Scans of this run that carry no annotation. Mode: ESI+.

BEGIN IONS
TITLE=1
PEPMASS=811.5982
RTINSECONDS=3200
184.0751 100
185.0468 14
186.0282 6
477.7011 5
522.7810 4
527.2678 4
538.6448 4
594.5156 3
612.6205 7
669.5138 3
713.5781 26
724.5499 6
END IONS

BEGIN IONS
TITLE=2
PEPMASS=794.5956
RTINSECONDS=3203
183.9885 100
184.9582 25
186.0510 7
611.6532 5
614.6104 11
632.6613 7
653.5861 4
735.5195 37
END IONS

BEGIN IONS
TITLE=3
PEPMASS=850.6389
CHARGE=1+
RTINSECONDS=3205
225.0846 11
359.4265 15
388.8380 7
434.1769 10
489.4157 13
512.0203 6
552.4835 17
568.1903 13
593.2777 11
651.5860 67
656.0244 7
665.5966 100
689.0419 22
752.5461 8
755.7112 12
763.5626 19
808.4302 5
833.4220 13
END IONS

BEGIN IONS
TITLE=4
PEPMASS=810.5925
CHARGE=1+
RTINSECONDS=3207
184.0133 100
185.0206 12
185.9884 4
END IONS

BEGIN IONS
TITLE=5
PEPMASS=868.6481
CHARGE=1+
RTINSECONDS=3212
486.2927 13
530.5233 19
594.5980 10
602.4456 22
605.7053 31
628.4058 10
683.3010 13
685.5812 14
726.8752 31
727.6770 100
770.9032 41
781.8046 13
788.8020 11
805.7118 16
807.4028 11
809.6272 38
810.4205 10
850.7930 9
END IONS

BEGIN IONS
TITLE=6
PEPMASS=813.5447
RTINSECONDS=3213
184.0039 56
185.1217 17
186.1282 21
207.8636 29
356.3728 4
606.6906 34
628.6497 26
650.5914 6
672.4312 35
690.5870 8
715.5040 100
716.1490 10
726.6143 41
728.0110 5
754.5741 5
769.4705 8
770.6031 64
795.7858 20
END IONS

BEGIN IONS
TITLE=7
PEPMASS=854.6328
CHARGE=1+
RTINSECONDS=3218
184.0143 64
461.6616 12
511.8864 25
517.7986 21
526.8741 12
577.6589 33
592.7560 19
612.6188 34
627.6520 77
658.4749 21
671.3955 50
708.7933 31
756.5038 22
758.5920 35
774.6456 19
795.4484 100
836.5734 43
837.3545 32
END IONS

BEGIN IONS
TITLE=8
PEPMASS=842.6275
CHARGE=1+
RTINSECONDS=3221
655.6547 10
656.6532 17
657.6272 100
701.5591 16
END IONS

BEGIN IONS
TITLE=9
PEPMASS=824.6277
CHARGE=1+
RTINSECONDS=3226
170.9419 21
186.0070 100
198.0205 61
465.2100 40
480.7222 19
542.0991 28
625.5288 92
644.7927 75
647.5812 85
662.1990 35
670.1859 84
674.4349 91
680.9841 70
726.4276 30
806.6981 79
END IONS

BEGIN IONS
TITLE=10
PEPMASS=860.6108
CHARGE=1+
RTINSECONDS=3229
184.0197 100
653.4375 3
675.6748 25
677.7368 4
762.7230 4
773.5883 8
END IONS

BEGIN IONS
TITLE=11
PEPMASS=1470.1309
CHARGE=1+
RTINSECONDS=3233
734.8906 100
735.6124 69
736.4805 20
737.5875 4
748.6708 13
749.6360 10
750.6115 4
917.6755 5
918.6458 5
END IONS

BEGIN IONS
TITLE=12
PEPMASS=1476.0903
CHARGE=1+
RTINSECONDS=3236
734.6694 97
736.5928 10
737.7762 23
738.8087 40
739.6501 26
740.6853 22
741.8422 16
742.6984 100
743.4410 6
745.4459 6
748.6097 10
753.5637 13
756.7183 24
768.7251 7
819.8652 10
920.9088 7
921.9528 7
1458.0270 8
END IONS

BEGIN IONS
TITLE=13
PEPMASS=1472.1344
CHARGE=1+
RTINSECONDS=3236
124.9997 4
184.0730 100
185.0767 21
186.0774 12
END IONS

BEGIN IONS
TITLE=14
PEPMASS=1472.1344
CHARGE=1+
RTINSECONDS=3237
734.6562 20
735.6823 65
736.7173 52
737.6921 100
738.7427 26
741.5670 6
750.6721 5
752.5496 9
919.8839 10
921.0214 9
1421.7740 11
END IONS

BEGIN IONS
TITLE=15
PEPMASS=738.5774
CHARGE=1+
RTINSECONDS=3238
124.9995 4
184.0729 100
185.0766 41
186.0773 44
187.0806 10
END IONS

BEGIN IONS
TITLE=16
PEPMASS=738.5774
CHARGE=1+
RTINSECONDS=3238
184.0918 100
185.0611 44
186.0538 43
187.1568 6
500.4387 6
576.6282 3
678.5267 7
END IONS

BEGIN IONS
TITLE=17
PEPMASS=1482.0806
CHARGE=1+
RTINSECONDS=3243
478.3788 8
734.6963 92
735.6814 62
736.5239 34
737.8938 15
738.6212 16
746.7733 32
747.6428 49
748.9385 100
749.6577 35
750.5704 20
760.8259 11
762.4187 15
859.4681 12
931.7401 13
1112.8124 20
1115.5082 15
1409.2783 7
END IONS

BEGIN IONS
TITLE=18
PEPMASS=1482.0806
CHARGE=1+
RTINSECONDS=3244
734.6461 57
735.5923 36
736.5173 5
737.6912 5
746.6534 37
747.7043 28
748.7753 43
750.7211 9
752.0640 5
760.7473 6
839.6293 8
986.2903 16
1113.9711 100
1114.7158 31
1206.6678 4
1423.1133 8
1468.2322 4
1470.4152 4
END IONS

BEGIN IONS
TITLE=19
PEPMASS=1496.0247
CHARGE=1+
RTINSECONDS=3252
364.3003 7
734.6114 42
735.6456 85
736.7009 47
748.6863 30
749.6260 32
750.7031 11
760.6141 37
761.6226 100
762.6733 63
763.6621 7
774.6055 6
775.7213 15
776.7378 9
918.7242 6
944.6665 7
945.7349 5
1437.1130 9
END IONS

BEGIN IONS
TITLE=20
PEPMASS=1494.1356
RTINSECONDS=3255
732.7766 3
734.6063 94
748.6359 12
760.6343 100
761.6859 4
774.6686 16
917.7667 5
943.7041 8
944.7035 4
945.7384 4
1435.1573 7
END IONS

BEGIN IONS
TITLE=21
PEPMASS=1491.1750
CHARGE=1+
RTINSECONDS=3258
713.6998 4
731.6406 48
756.6943 3
760.6372 78
774.7748 8
943.7368 100
END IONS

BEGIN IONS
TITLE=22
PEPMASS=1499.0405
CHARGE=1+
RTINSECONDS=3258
124.9993 4
184.0727 100
185.0764 20
186.0770 10
END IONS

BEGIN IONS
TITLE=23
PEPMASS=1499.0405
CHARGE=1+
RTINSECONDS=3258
734.7289 23
735.7311 83
736.7310 71
737.6970 89
738.6233 35
751.6905 10
760.6463 19
761.6365 54
762.6146 100
763.6328 83
764.6965 62
768.6569 26
775.7584 17
777.8452 12
920.7236 10
946.7273 10
951.8219 19
1439.0825 13
END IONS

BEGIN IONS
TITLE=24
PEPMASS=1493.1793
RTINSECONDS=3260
731.6076 38
732.5883 49
733.6333 5
746.7977 5
760.6221 66
761.7064 61
762.6923 14
774.6245 4
775.6075 5
943.6857 62
944.7072 100
945.7037 30
1433.2629 3
END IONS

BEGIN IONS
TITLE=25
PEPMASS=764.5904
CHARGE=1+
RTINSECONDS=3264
124.9997 8
184.0730 100
185.0767 43
186.0774 43
187.0807 10
END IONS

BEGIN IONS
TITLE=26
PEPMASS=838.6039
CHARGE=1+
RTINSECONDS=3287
184.0416 100
185.0565 50
186.0195 60
187.0430 10
574.3784 4
651.6667 10
652.7134 8
653.5966 81
740.8224 6
END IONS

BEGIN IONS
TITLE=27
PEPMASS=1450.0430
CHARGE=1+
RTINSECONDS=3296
361.0500 7
362.2368 14
364.3650 53
365.3942 31
485.4897 4
486.4065 11
583.6284 23
584.8435 30
585.6636 9
706.5373 6
723.4261 9
724.6256 91
725.6375 100
726.6455 81
727.4077 13
947.8401 17
948.7407 25
985.8555 11
END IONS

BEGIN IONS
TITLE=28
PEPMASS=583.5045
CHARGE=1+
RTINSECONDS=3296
128.1051 16
183.1129 7
253.1932 16
255.1635 19
269.1779 11
279.2306 100
281.3432 8
285.2923 8
298.9536 12
326.1692 26
369.4442 16
379.3046 11
429.2824 9
435.5035 9
469.4992 6
491.3561 12
493.5566 9
565.5899 87
END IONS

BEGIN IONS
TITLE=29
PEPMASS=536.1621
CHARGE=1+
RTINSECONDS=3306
149.0446 63
167.0551 15
221.0839 13
223.0632 11
225.0425 6
239.0945 7
281.0506 76
299.0611 100
326.9649 7
341.0171 10
344.9758 31
359.0279 16
415.0357 32
END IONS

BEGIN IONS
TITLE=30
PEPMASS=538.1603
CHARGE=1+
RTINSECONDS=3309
149.0446 100
150.0434 12
151.0413 28
167.0551 22
221.0841 13
223.0649 11
281.0506 61
282.0511 28
283.0478 65
299.0611 80
300.0619 38
301.0583 93
343.0144 11
344.9756 14
345.9763 11
346.9731 36
361.0253 20
417.0337 52
END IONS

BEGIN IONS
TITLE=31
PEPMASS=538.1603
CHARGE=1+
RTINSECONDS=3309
280.9966 8
282.0153 4
282.9984 10
505.1158 35
521.0756 100
END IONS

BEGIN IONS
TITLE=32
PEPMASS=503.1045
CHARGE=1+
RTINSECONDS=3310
147.0654 4
149.0446 100
167.0551 25
221.0838 20
239.0944 9
281.0506 52
299.0611 69
326.9648 9
341.0169 12
344.9756 46
359.0276 19
415.0356 36
END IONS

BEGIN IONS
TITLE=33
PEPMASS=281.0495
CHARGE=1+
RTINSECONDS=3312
254.9630 1
265.0193 13
266.9984 4
281.0505 100
END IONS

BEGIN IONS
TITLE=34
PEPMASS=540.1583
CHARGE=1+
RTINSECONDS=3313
149.0445 72
150.0432 18
151.0411 49
281.0506 21
282.0510 19
283.0475 75
284.0480 24
285.0448 34
299.0603 28
300.0615 28
301.0579 100
302.0585 38
303.0551 36
346.9724 21
348.9711 19
417.0331 26
418.0346 19
419.0316 70
END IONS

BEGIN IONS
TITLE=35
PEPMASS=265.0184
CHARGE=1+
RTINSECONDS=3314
247.2412 1
248.9862 1
249.9953 1
254.9619 1
265.0193 100
END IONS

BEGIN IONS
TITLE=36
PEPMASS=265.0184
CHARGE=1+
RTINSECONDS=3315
56.9769 22
99.1013 42
150.0952 48
151.0456 96
155.0645 43
177.1864 100
191.0505 49
END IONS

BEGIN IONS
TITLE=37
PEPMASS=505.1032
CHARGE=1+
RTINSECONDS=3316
149.0446 100
150.0435 9
151.0412 31
167.0550 21
221.0837 12
281.0512 26
282.0516 9
283.0482 32
299.0610 36
300.0623 12
301.0585 36
328.9629 8
343.0157 8
344.9756 14
345.9756 12
346.9733 37
361.0252 9
417.0339 8
END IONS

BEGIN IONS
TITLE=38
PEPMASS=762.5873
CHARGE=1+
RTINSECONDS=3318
184.0638 100
185.0500 48
185.9494 25
378.2353 8
497.5081 25
END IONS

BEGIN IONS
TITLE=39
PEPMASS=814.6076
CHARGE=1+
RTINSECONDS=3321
124.9996 3
184.0729 100
185.0766 37
186.0773 38
187.0806 9
END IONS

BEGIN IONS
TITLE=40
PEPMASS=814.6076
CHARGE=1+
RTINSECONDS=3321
184.0005 100
184.9750 48
186.0666 48
187.0241 8
529.3174 6
END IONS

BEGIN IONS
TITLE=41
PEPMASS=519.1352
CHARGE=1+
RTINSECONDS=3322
149.0445 81
167.0544 17
212.8341 4
221.0837 14
225.0395 7
227.9383 4
258.9482 4
272.8478 5
281.0505 87
299.0608 100
326.9650 8
341.0142 6
344.9759 43
345.1538 5
359.0281 13
375.2838 5
415.0352 7
457.3170 5
END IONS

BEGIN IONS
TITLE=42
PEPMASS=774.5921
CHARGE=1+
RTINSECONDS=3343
184.0573 17
184.9077 4
356.3896 2
392.4119 7
464.5349 15
465.5099 16
508.3038 28
509.3191 4
612.4554 6
649.6760 4
650.6607 31
674.5372 6
676.7795 27
746.7397 7
774.5897 100
END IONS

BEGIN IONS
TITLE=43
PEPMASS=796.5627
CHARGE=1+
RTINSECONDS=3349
634.8429 6
653.7283 14
654.8259 19
655.6830 100
END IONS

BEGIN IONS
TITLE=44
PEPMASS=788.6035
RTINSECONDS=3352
184.0493 100
185.0156 64
186.0046 7
368.1226 9
403.2891 16
420.2709 7
503.2700 6
564.6092 4
690.6467 14
691.3870 13
770.7964 4
END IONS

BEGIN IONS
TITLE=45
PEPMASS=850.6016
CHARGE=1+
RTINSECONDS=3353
102.1279 6
125.0882 6
144.1169 5
147.1281 6
174.8022 6
184.0728 100
198.9093 7
242.7428 6
293.9082 5
326.2465 7
396.8493 7
506.5116 7
522.1396 5
524.6172 6
530.2236 5
561.6474 6
651.5328 35
652.5104 13
END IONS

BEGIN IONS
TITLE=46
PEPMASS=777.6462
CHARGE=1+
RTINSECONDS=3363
184.0769 46
184.9650 35
186.0742 8
361.4352 11
391.4725 21
414.5057 9
466.5663 9
599.4166 8
616.7933 33
623.5253 20
637.6194 100
680.7671 8
736.4344 17
END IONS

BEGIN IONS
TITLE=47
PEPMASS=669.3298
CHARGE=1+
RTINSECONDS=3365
125.1252 5
277.2676 6
283.2885 12
295.3331 80
311.2972 13
340.0198 22
341.0630 3
385.2605 4
651.1079 15
652.3517 100
END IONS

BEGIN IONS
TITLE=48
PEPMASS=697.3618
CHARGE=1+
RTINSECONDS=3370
230.1835 28
311.3347 43
329.1930 24
422.4074 23
433.2893 16
493.2997 38
573.5773 38
599.7683 100
678.6312 80
END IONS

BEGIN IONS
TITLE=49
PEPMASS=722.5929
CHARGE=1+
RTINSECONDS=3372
184.0601 100
185.1040 22
186.0947 9
482.7186 7
577.3412 4
625.8190 6
END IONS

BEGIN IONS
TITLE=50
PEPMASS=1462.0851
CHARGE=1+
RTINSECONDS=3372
124.9992 4
184.0728 100
265.2533 7
577.5182 28
603.5326 37
1190.5658 4
1268.5283 5
1297.2463 12
1431.2103 3
END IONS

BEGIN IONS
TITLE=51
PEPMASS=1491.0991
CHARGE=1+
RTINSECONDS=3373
603.6501 50
604.6494 54
605.6704 29
606.6547 18
744.6178 36
745.5369 100
746.6874 46
747.6294 25
774.6826 3
1225.7858 10
END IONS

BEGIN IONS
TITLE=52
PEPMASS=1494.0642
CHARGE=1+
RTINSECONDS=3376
603.6139 8
627.5546 14
718.6494 7
719.6976 10
720.6447 100
726.6861 7
734.6506 12
744.6320 4
750.6492 6
768.5710 15
774.5968 77
775.5687 9
788.6364 15
957.6764 10
990.6810 3
1435.1180 4
END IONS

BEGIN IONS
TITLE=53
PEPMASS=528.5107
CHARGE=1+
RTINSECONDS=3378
262.2185 100
284.2893 11
END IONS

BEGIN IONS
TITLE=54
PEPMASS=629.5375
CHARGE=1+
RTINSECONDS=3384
269.1982 4
270.2332 3
271.2150 3
341.2798 49
342.2974 100
343.2750 67
344.2894 3
END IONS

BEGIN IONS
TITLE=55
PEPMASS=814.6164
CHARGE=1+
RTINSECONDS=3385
184.0493 100
185.1676 26
186.0763 9
673.6569 17
771.7595 23
772.6179 5
779.7897 8
END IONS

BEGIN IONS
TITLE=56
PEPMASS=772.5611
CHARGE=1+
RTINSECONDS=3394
184.1111 26
308.1858 6
496.4334 5
628.6747 4
629.7273 25
630.6543 27
631.7843 100
632.5369 6
652.2915 9
674.6996 18
675.3773 12
702.4553 4
729.6946 9
754.6957 16
END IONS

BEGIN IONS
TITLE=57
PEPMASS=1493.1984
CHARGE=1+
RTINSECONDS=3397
746.6191 100
747.6286 25
760.6462 17
761.6406 4
929.6697 9
END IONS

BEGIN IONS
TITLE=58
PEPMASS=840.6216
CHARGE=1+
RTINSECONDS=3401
184.0421 100
185.0307 29
186.0991 8
208.0516 4
584.3414 3
655.6388 53
742.5969 5
753.6711 4
END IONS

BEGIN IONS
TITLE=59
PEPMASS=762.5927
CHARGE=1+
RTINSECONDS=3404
183.9894 100
185.1344 17
186.0072 6
199.1791 3
262.2854 8
264.2750 3
435.5061 4
480.7027 4
582.6326 29
584.7617 4
600.8551 16
END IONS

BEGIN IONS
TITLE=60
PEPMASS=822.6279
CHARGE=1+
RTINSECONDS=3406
183.9568 100
185.0080 10
186.1065 6
425.4054 3
508.5097 6
625.4845 5
639.7451 4
642.7189 13
644.6171 4
660.6095 16
680.6190 3
681.7096 5
682.7930 3
724.5869 4
763.6532 31
779.5740 6
804.8422 10
END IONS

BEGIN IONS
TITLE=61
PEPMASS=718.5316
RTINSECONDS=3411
184.1147 100
377.3791 23
379.2560 27
396.2105 16
421.1978 5
453.2557 3
462.4441 13
478.4609 25
480.5173 4
577.6943 57
621.0963 4
673.5482 11
700.0966 4
711.6521 4
END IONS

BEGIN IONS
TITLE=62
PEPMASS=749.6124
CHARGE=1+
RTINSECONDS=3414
184.0729 100
185.0766 29
186.0773 20
END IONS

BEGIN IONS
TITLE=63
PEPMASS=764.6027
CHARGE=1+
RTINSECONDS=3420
184.0011 100
184.9707 27
185.9889 11
END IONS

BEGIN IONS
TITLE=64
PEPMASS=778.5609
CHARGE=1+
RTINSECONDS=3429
184.9465 5
385.3588 26
386.3322 30
387.3097 17
389.4382 18
390.3702 28
392.2770 100
393.2508 93
394.3418 68
637.5519 5
760.6224 52
END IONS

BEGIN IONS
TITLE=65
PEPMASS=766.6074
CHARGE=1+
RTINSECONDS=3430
124.9995 8
127.0036 3
184.0728 100
185.0765 40
186.0772 43
187.0806 10
END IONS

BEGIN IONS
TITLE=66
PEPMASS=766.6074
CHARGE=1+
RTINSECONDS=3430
184.0052 100
184.9992 32
185.9880 35
186.9895 18
586.7003 4
END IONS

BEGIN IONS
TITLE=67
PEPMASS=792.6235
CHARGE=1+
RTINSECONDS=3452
124.9995 7
184.0729 100
185.0766 41
186.0773 42
187.0806 9
END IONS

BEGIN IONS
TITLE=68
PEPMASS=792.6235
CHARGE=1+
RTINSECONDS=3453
184.0237 100
185.0728 52
186.0471 52
186.9999 14
188.1298 5
264.2820 3
651.6163 49
652.6647 4
669.7458 4
749.6084 11
751.0103 4
END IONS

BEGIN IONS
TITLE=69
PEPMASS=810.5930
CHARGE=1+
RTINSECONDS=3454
146.9814 100
184.0728 8
467.2525 4
605.5498 31
627.5316 55
751.5231 17
810.5974 6
END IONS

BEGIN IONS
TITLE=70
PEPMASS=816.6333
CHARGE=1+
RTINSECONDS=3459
183.9814 100
185.0607 12
675.5663 39
677.4183 4
718.6760 3
754.5078 12
773.5305 58
END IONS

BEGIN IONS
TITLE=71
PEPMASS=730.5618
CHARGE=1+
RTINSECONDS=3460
339.3958 14
340.2827 19
341.2770 12
390.2777 54
391.2626 100
392.2556 53
589.6000 4
712.5803 29
END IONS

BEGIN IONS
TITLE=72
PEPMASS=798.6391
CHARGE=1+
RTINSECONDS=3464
267.2440 4
414.4318 9
487.2565 5
604.7483 5
617.8093 5
635.7729 5
657.5979 30
755.6205 100
798.6459 33
END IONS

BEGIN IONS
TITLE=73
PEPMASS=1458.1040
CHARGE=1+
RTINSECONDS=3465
362.3000 10
390.2795 92
391.3240 35
392.2614 31
463.0834 14
565.4307 18
570.1920 18
588.7023 19
589.6242 15
612.5286 12
613.4873 13
703.5980 16
704.8037 18
705.7344 26
728.8184 56
729.7507 77
730.6387 100
736.7839 20
END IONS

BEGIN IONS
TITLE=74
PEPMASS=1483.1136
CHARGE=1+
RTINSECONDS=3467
390.2332 32
391.1010 20
392.2963 21
393.2935 17
613.5624 25
637.6505 25
721.3391 20
729.7100 39
730.6897 62
731.7433 30
753.7011 100
754.6075 64
755.6838 22
779.4205 30
981.0811 20
982.0198 21
1003.0441 16
1004.0167 19
END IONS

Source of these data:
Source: Mus musculus
Acquired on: LTQ Orbitrap Velos
Extract: MPLEx chloroform/methanol, lipid phase
Treatment: wild-type West Nile virus
Strain: C57BL/6J
Method: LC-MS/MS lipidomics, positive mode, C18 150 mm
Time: 2 days
Material: brain cortex
Project: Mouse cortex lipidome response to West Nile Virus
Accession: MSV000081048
